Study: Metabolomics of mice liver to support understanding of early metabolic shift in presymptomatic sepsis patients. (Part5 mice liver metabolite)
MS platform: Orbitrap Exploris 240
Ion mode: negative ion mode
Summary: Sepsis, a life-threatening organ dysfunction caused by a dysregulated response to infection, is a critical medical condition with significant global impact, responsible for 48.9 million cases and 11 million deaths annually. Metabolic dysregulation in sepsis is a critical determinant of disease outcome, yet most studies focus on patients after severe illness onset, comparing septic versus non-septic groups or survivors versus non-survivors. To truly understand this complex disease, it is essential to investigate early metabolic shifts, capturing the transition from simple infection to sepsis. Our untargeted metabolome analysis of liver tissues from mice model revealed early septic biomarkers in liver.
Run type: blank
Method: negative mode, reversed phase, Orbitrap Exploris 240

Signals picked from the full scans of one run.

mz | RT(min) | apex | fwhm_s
184.890 | 8.15 | 2.6e4 | 6
191.946 | 8.15 | 2.6e4 | 5
261.900 | 8.15 | 2.4e4 | 9
162.934 | 8.16 | 3.8e4 | 11
187.873 | 8.16 | 3.5e4 | 9
241.144 | 8.16 | 3.3e4 | 5
132.923 | 8.16 | 3.1e4 | 9
598.780 | 8.16 | 2.9e4 | 9
463.891 | 8.16 | 2.6e4 | 6
180.906 | 8.17 | 8.8e4 | 49
102.934 | 8.17 | 7.1e4 | 10
754.740 | 8.17 | 5.2e4 | 43
489.825 | 8.17 | 3.9e4 | 37
357.922 | 8.17 | 3.5e4 | 32
187.889 | 8.17 | 3.0e4 | 15
136.906 | 8.17 | 2.6e4 | 9
426.829 | 8.18 | 5.2e4 | 48
106.944 | 8.18 | 5.0e4 | 66
380.922 | 8.18 | 4.0e4 | 56
385.163 | 8.18 | 3.3e4 | 7
216.870 | 8.18 | 3.2e4 | 22
602.764 | 8.18 | 2.5e4 | 15
384.861 | 8.20 | 7.3e4 | 88
588.820 | 8.20 | 3.2e4 | 12
260.917 | 8.21 | 4.7e4 | 46
398.887 | 8.21 | 3.4e4 | 63
285.853 | 8.21 | 3.0e4 | 7
130.875 | 8.21 | 2.9e4 | 5
295.137 | 8.22 | 4.4e4 | 9
464.803 | 8.22 | 4.2e4 | 87
330.826 | 8.22 | 2.8e4 | 5
778.711 | 8.22 | 2.5e4 | 5
214.867 | 8.23 | 1.2e5 | 49
793.690 | 8.23 | 4.4e4 | 10
266.896 | 8.23 | 4.2e4 | 41
437.222 | 8.23 | 3.9e4 | 5
89.941 | 8.23 | 2.8e4 | 6
402.851 | 8.23 | 2.8e4 | 9
159.887 | 8.23 | 2.6e4 | 10
474.193 | 8.24 | 3.4e4 | 21
147.939 | 8.24 | 3.3e4 | 33
353.927 | 8.24 | 2.6e4 | 9
141.936 | 8.24 | 2.5e4 | 16
362.941 | 8.25 | 5.5e4 | 43
176.949 | 8.25 | 2.4e4 | 7
205.014 | 8.26 | 6.5e4 | 51
478.777 | 8.26 | 6.3e4 | 31
231.871 | 8.26 | 4.6e4 | 37
403.849 | 8.26 | 3.5e4 | 15
365.884 | 8.26 | 3.0e4 | 5
470.979 | 8.27 | 8.0e4 | 3
141.913 | 8.27 | 4.6e4 | 44
386.859 | 8.27 | 3.9e4 | 12
152.978 | 8.27 | 3.5e4 | 7
394.817 | 8.27 | 3.3e4 | 24
488.808 | 8.27 | 2.8e4 | 20
157.863 | 8.27 | 2.4e4 | 9
219.951 | 8.28 | 8.2e4 | 24
456.006 | 8.28 | 6.0e4 | 3
204.897 | 8.28 | 3.5e4 | 39
202.929 | 8.28 | 2.9e4 | 8
538.802 | 8.28 | 2.6e4 | 5
218.869 | 8.28 | 2.6e4 | 10
327.906 | 8.29 | 4.3e4 | 49
283.137 | 8.29 | 3.8e4 | 5
214.880 | 8.29 | 3.3e4 | 45
355.849 | 8.29 | 3.2e4 | 41
756.741 | 8.29 | 3.1e4 | 16
660.824 | 8.30 | 4.5e4 | 39
256.921 | 8.30 | 3.3e4 | 17
100.953 | 8.30 | 3.2e4 | 29
744.784 | 8.30 | 3.2e4 | 5
181.907 | 8.30 | 3.1e4 | 14
557.813 | 8.30 | 2.8e4 | 7
748.723 | 8.30 | 2.4e4 | 5
128.871 | 8.30 | 2.4e4 | 5
281.902 | 8.32 | 8.9e4 | 49
178.904 | 8.32 | 4.0e4 | 18
766.695 | 8.32 | 3.9e4 | 23
468.816 | 8.32 | 3.0e4 | 11
341.804 | 8.32 | 2.6e4 | 5
446.906 | 8.33 | 5.8e4 | 33
238.858 | 8.33 | 5.4e4 | 57
477.778 | 8.33 | 3.8e4 | 18
147.942 | 8.33 | 3.6e4 | 41
616.768 | 8.33 | 3.5e4 | 5
417.849 | 8.33 | 3.4e4 | 12
290.890 | 8.33 | 3.4e4 | 15
174.865 | 8.33 | 3.0e4 | 19
372.899 | 8.33 | 3.0e4 | 24
306.908 | 8.33 | 2.8e4 | 11
195.874 | 8.34 | 9.3e4 | 52
592.837 | 8.34 | 7.3e4 | 58
439.888 | 8.34 | 6.3e4 | 69
136.902 | 8.34 | 6.1e4 | 57
348.839 | 8.34 | 3.8e4 | 28
488.779 | 8.34 | 3.5e4 | 4
517.780 | 8.34 | 3.3e4 | 11
450.841 | 8.34 | 2.6e4 | 9
210.867 | 8.35 | 6.0e4 | 56
289.895 | 8.35 | 4.2e4 | 64
216.870 | 8.35 | 3.7e4 | 12
89.941 | 8.35 | 3.5e4 | 5
320.834 | 8.35 | 3.5e4 | 3
288.937 | 8.35 | 3.2e4 | 27
190.923 | 8.35 | 3.1e4 | 4
392.894 | 8.35 | 2.7e4 | 7
223.901 | 8.36 | 1.0e5 | 38
178.911 | 8.36 | 4.3e4 | 62
295.882 | 8.36 | 4.2e4 | 46
324.908 | 8.36 | 3.7e4 | 22
483.792 | 8.36 | 3.2e4 | 16
202.929 | 8.36 | 2.8e4 | 5
162.934 | 8.36 | 2.4e4 | 5
604.792 | 8.37 | 4.8e4 | 59
190.888 | 8.37 | 4.7e4 | 47
530.792 | 8.37 | 3.7e4 | 26
117.000 | 8.37 | 3.3e4 | 5
152.978 | 8.37 | 3.2e4 | 9
666.840 | 8.37 | 3.0e4 | 8
186.934 | 8.37 | 2.9e4 | 22
130.875 | 8.37 | 2.4e4 | 4
576.862 | 8.38 | 4.5e4 | 25
188.888 | 8.38 | 3.6e4 | 39
187.873 | 8.38 | 3.6e4 | 23
240.855 | 8.38 | 2.8e4 | 16
407.879 | 8.38 | 2.6e4 | 12
330.899 | 8.39 | 4.6e4 | 22
233.890 | 8.39 | 3.0e4 | 7
472.812 | 8.39 | 2.3e4 | 5
102.934 | 8.40 | 8.2e4 | 10
747.692 | 8.40 | 5.4e4 | 47
227.902 | 8.40 | 4.7e4 | 56
124.891 | 8.40 | 2.8e4 | 10
608.735 | 8.40 | 2.5e4 | 4
550.800 | 8.40 | 2.5e4 | 8
185.875 | 8.40 | 2.4e4 | 4
437.221 | 8.41 | 6.2e4 | 3
256.867 | 8.41 | 4.5e4 | 58
305.860 | 8.41 | 4.2e4 | 67
216.864 | 8.42 | 7.9e4 | 57
302.874 | 8.42 | 3.4e4 | 42
186.114 | 8.42 | 3.3e4 | 18
299.824 | 8.42 | 2.5e4 | 11
286.051 | 8.44 | 1.0e5 | 3
134.895 | 8.44 | 9.9e4 | 14
122.894 | 8.44 | 9.5e4 | 48
233.861 | 8.44 | 9.1e4 | 49
184.856 | 8.44 | 7.5e4 | 17
200.859 | 8.44 | 7.3e4 | 5
241.914 | 8.44 | 5.2e4 | 7
171.947 | 8.44 | 4.1e4 | 39
132.923 | 8.44 | 3.7e4 | 12
406.862 | 8.44 | 3.6e4 | 16
507.876 | 8.44 | 3.6e4 | 62
114.949 | 8.44 | 3.3e4 | 16
385.163 | 8.44 | 3.1e4 | 6
488.779 | 8.44 | 2.8e4 | 3
131.944 | 8.44 | 2.7e4 | 14
178.961 | 8.44 | 2.5e4 | 11
480.774 | 8.44 | 2.4e4 | 6
485.069 | 8.45 | 6.2e4 | 3
88.933 | 8.45 | 5.0e4 | 57
582.881 | 8.45 | 4.8e4 | 5
224.909 | 8.45 | 4.6e4 | 58
611.717 | 8.45 | 3.9e4 | 15
312.172 | 8.45 | 3.7e4 | 55
256.921 | 8.45 | 3.5e4 | 3
156.895 | 8.45 | 3.5e4 | 28
678.797 | 8.45 | 2.9e4 | 11
105.017 | 8.45 | 2.8e4 | 7
128.871 | 8.45 | 2.4e4 | 7
189.858 | 8.46 | 6.8e4 | 99
199.887 | 8.46 | 5.0e4 | 85
505.801 | 8.46 | 5.0e4 | 23
274.960 | 8.46 | 3.9e4 | 16
263.866 | 8.46 | 3.9e4 | 39
187.097 | 8.46 | 3.6e4 | 39
218.952 | 8.46 | 3.4e4 | 11
203.074 | 8.46 | 3.3e4 | 16
299.234 | 8.47 | 7.9e4 | 3
219.950 | 8.47 | 7.1e4 | 11
309.857 | 8.47 | 4.4e4 | 34
790.696 | 8.47 | 3.6e4 | 18
87.925 | 8.47 | 3.4e4 | 66
176.949 | 8.47 | 3.3e4 | 5
214.926 | 8.47 | 3.2e4 | 14
451.808 | 8.47 | 3.2e4 | 12
539.826 | 8.47 | 2.8e4 | 9
602.765 | 8.47 | 2.7e4 | 8
189.940 | 8.47 | 2.7e4 | 5
340.203 | 8.47 | 2.5e4 | 11
209.834 | 8.48 | 9.5e4 | 57
158.939 | 8.48 | 4.4e4 | 30
133.904 | 8.48 | 3.8e4 | 42
190.924 | 8.48 | 3.2e4 | 4
276.896 | 8.48 | 3.0e4 | 3
172.909 | 8.49 | 4.0e4 | 39
766.695 | 8.49 | 2.6e4 | 5
161.850 | 8.50 | 1.1e5 | 49
293.885 | 8.50 | 1.1e5 | 49
102.934 | 8.50 | 8.2e4 | 8
242.887 | 8.50 | 7.9e4 | 49
387.286 | 8.50 | 5.9e4 | 3
93.909 | 8.50 | 5.5e4 | 17
598.779 | 8.50 | 3.4e4 | 4
517.779 | 8.50 | 3.3e4 | 22
146.884 | 8.50 | 3.1e4 | 18
594.838 | 8.50 | 3.1e4 | 14
285.853 | 8.50 | 2.9e4 | 27
146.942 | 8.50 | 2.8e4 | 5
248.922 | 8.50 | 2.8e4 | 20
514.820 | 8.50 | 2.7e4 | 7
538.802 | 8.50 | 2.6e4 | 9
335.881 | 8.50 | 2.5e4 | 5
230.843 | 8.51 | 1.1e5 | 48
123.878 | 8.51 | 1.0e5 | 49
401.123 | 8.51 | 9.6e4 | 3
235.858 | 8.51 | 8.7e4 | 35
228.908 | 8.51 | 6.6e4 | 55
191.860 | 8.51 | 6.5e4 | 53
479.066 | 8.51 | 6.0e4 | 3
165.894 | 8.51 | 4.5e4 | 8
338.873 | 8.51 | 4.4e4 | 45
365.884 | 8.51 | 2.9e4 | 11
173.909 | 8.52 | 6.8e4 | 61
283.856 | 8.52 | 4.9e4 | 19
174.865 | 8.52 | 4.3e4 | 13
215.862 | 8.52 | 3.1e4 | 46
405.848 | 8.52 | 2.7e4 | 11
333.864 | 8.52 | 2.7e4 | 6
532.788 | 8.52 | 2.6e4 | 8
216.883 | 8.53 | 7.8e4 | 7
222.901 | 8.53 | 5.6e4 | 28
690.750 | 8.53 | 3.6e4 | 16
117.000 | 8.53 | 3.1e4 | 16
454.134 | 8.53 | 2.8e4 | 10
347.841 | 8.53 | 2.6e4 | 15
237.873 | 8.55 | 5.3e4 | 56
524.775 | 8.55 | 4.7e4 | 61
305.870 | 8.55 | 3.1e4 | 69
247.902 | 8.56 | 8.9e4 | 48
269.877 | 8.56 | 6.1e4 | 45
443.084 | 8.56 | 5.8e4 | 7
165.844 | 8.56 | 5.7e4 | 46
219.845 | 8.56 | 5.5e4 | 15
175.962 | 8.56 | 5.1e4 | 29
161.894 | 8.56 | 4.3e4 | 62
511.071 | 8.56 | 4.2e4 | 7
160.893 | 8.56 | 3.8e4 | 64
464.163 | 8.56 | 3.7e4 | 5
330.899 | 8.56 | 3.2e4 | 9
228.897 | 8.56 | 3.0e4 | 24
204.974 | 8.56 | 2.6e4 | 7
382.131 | 8.57 | 6.0e4 | 7
302.912 | 8.57 | 5.7e4 | 45
103.920 | 8.57 | 4.9e4 | 66
309.153 | 8.57 | 4.2e4 | 13
647.046 | 8.57 | 4.1e4 | 6
394.818 | 8.57 | 3.6e4 | 11
121.923 | 8.57 | 3.5e4 | 30
616.767 | 8.57 | 3.5e4 | 16
119.033 | 8.57 | 3.3e4 | 19
403.850 | 8.57 | 3.0e4 | 11
306.859 | 8.57 | 3.0e4 | 6
130.939 | 8.57 | 2.6e4 | 12
433.128 | 8.58 | 6.2e4 | 5
209.919 | 8.58 | 5.4e4 | 3
654.805 | 8.58 | 3.3e4 | 45
321.872 | 8.58 | 2.8e4 | 5
860.677 | 8.59 | 3.7e4 | 8
181.908 | 8.59 | 2.8e4 | 8
233.890 | 8.60 | 3.5e4 | 16
204.897 | 8.60 | 3.2e4 | 18
388.889 | 8.60 | 2.5e4 | 9
183.856 | 8.61 | 7.8e4 | 4
193.857 | 8.61 | 7.2e4 | 41
197.902 | 8.61 | 5.2e4 | 64
165.894 | 8.61 | 4.6e4 | 12
174.926 | 8.61 | 4.5e4 | 20
201.867 | 8.61 | 4.3e4 | 4
271.874 | 8.61 | 4.1e4 | 43
171.886 | 8.61 | 4.1e4 | 60
342.854 | 8.61 | 3.8e4 | 41
202.929 | 8.61 | 3.1e4 | 5
124.891 | 8.61 | 2.9e4 | 11
132.923 | 8.61 | 2.8e4 | 11
603.797 | 8.61 | 2.6e4 | 4
86.947 | 8.61 | 2.3e4 | 3
190.934 | 8.62 | 7.0e4 | 60
233.155 | 8.62 | 6.5e4 | 3
724.703 | 8.62 | 5.7e4 | 30
556.817 | 8.62 | 4.1e4 | 45
126.905 | 8.62 | 3.6e4 | 9
176.949 | 8.62 | 3.5e4 | 5
188.888 | 8.62 | 3.4e4 | 15
100.953 | 8.62 | 2.9e4 | 7
451.808 | 8.62 | 2.9e4 | 11
227.887 | 8.62 | 2.6e4 | 8
222.950 | 8.63 | 8.2e4 | 87
440.886 | 8.63 | 6.6e4 | 62
586.818 | 8.63 | 5.9e4 | 32
679.705 | 8.63 | 3.4e4 | 16
134.988 | 8.63 | 3.0e4 | 9
219.951 | 8.64 | 7.9e4 | 12
738.767 | 8.64 | 4.6e4 | 44
163.978 | 8.64 | 4.1e4 | 74
747.692 | 8.64 | 3.9e4 | 15
530.792 | 8.64 | 3.3e4 | 5
248.922 | 8.64 | 3.0e4 | 7
236.920 | 8.64 | 2.9e4 | 5
102.933 | 8.66 | 8.0e4 | 8
339.807 | 8.66 | 5.5e4 | 66
143.932 | 8.66 | 4.6e4 | 53
171.879 | 8.66 | 4.5e4 | 60
410.812 | 8.66 | 4.0e4 | 47
790.696 | 8.66 | 3.5e4 | 9
406.862 | 8.66 | 3.3e4 | 14
159.008 | 8.66 | 3.3e4 | 41
390.872 | 8.66 | 3.2e4 | 14
598.780 | 8.66 | 3.0e4 | 8
472.812 | 8.66 | 2.4e4 | 3
174.865 | 8.66 | 2.4e4 | 7
213.873 | 8.67 | 1.0e5 | 49
756.741 | 8.67 | 4.5e4 | 14
672.780 | 8.67 | 3.7e4 | 33
136.906 | 8.67 | 3.2e4 | 13
611.718 | 8.67 | 3.0e4 | 6
288.937 | 8.67 | 2.7e4 | 3
481.792 | 8.67 | 2.7e4 | 10
403.849 | 8.67 | 2.6e4 | 7
206.855 | 8.68 | 5.5e4 | 60
541.824 | 8.68 | 4.6e4 | 14
126.874 | 8.68 | 3.8e4 | 46
223.901 | 8.69 | 1.1e5 | 7
458.161 | 8.69 | 9.8e4 | 3
448.132 | 8.69 | 8.0e4 | 3
172.894 | 8.69 | 5.3e4 | 62
294.954 | 8.69 | 5.2e4 | 74
519.778 | 8.69 | 4.2e4 | 31
83.931 | 8.69 | 3.8e4 | 12
667.704 | 8.69 | 3.3e4 | 5
306.908 | 8.69 | 3.3e4 | 14
130.984 | 8.69 | 3.1e4 | 27
314.849 | 8.69 | 2.8e4 | 8
324.908 | 8.69 | 2.8e4 | 9
236.879 | 8.69 | 2.4e4 | 5
186.934 | 8.70 | 3.0e4 | 3
778.711 | 8.70 | 3.0e4 | 9
324.846 | 8.70 | 2.8e4 | 4
89.941 | 8.70 | 2.8e4 | 11
357.922 | 8.70 | 2.8e4 | 7
602.765 | 8.70 | 2.4e4 | 4
538.826 | 8.71 | 3.5e4 | 7
386.859 | 8.71 | 3.1e4 | 5
318.872 | 8.71 | 2.7e4 | 4
508.874 | 8.72 | 4.7e4 | 49
657.749 | 8.72 | 4.0e4 | 63
320.833 | 8.72 | 2.8e4 | 7
324.835 | 8.73 | 5.2e4 | 57
573.789 | 8.73 | 3.9e4 | 15
119.033 | 8.73 | 3.2e4 | 7
766.695 | 8.73 | 3.2e4 | 10
576.862 | 8.73 | 3.2e4 | 10
212.921 | 8.74 | 4.8e4 | 55
175.910 | 8.74 | 4.3e4 | 74
458.862 | 8.74 | 4.2e4 | 65
182.902 | 8.74 | 3.7e4 | 46
489.825 | 8.74 | 3.6e4 | 5
426.103 | 8.74 | 3.1e4 | 17
162.933 | 8.74 | 3.0e4 | 5
507.876 | 8.74 | 2.8e4 | 9
165.933 | 8.75 | 5.0e4 | 64
496.790 | 8.75 | 3.9e4 | 16
270.971 | 8.75 | 3.5e4 | 38
394.817 | 8.75 | 3.4e4 | 9
136.984 | 8.75 | 3.4e4 | 28
305.910 | 8.75 | 3.3e4 | 11
174.926 | 8.78 | 4.8e4 | 6
346.863 | 8.78 | 4.4e4 | 117
338.874 | 8.78 | 4.4e4 | 10
175.960 | 8.78 | 4.3e4 | 4
131.944 | 8.78 | 3.9e4 | 18
223.951 | 8.78 | 3.4e4 | 41
248.922 | 8.79 | 4.5e4 | 9
235.934 | 8.79 | 3.5e4 | 3
174.951 | 8.79 | 3.3e4 | 47
179.903 | 8.79 | 2.7e4 | 16
300.920 | 8.80 | 8.9e4 | 7
229.937 | 8.80 | 8.0e4 | 11
561.232 | 8.80 | 6.8e4 | 3
152.978 | 8.80 | 5.8e4 | 18
614.187 | 8.80 | 5.1e4 | 4
600.236 | 8.80 | 4.8e4 | 4
829.185 | 8.80 | 4.3e4 | 3
147.939 | 8.80 | 4.0e4 | 26
189.940 | 8.80 | 3.8e4 | 12
414.851 | 8.80 | 3.8e4 | 21
470.198 | 8.80 | 3.4e4 | 3
84.991 | 8.80 | 3.2e4 | 18
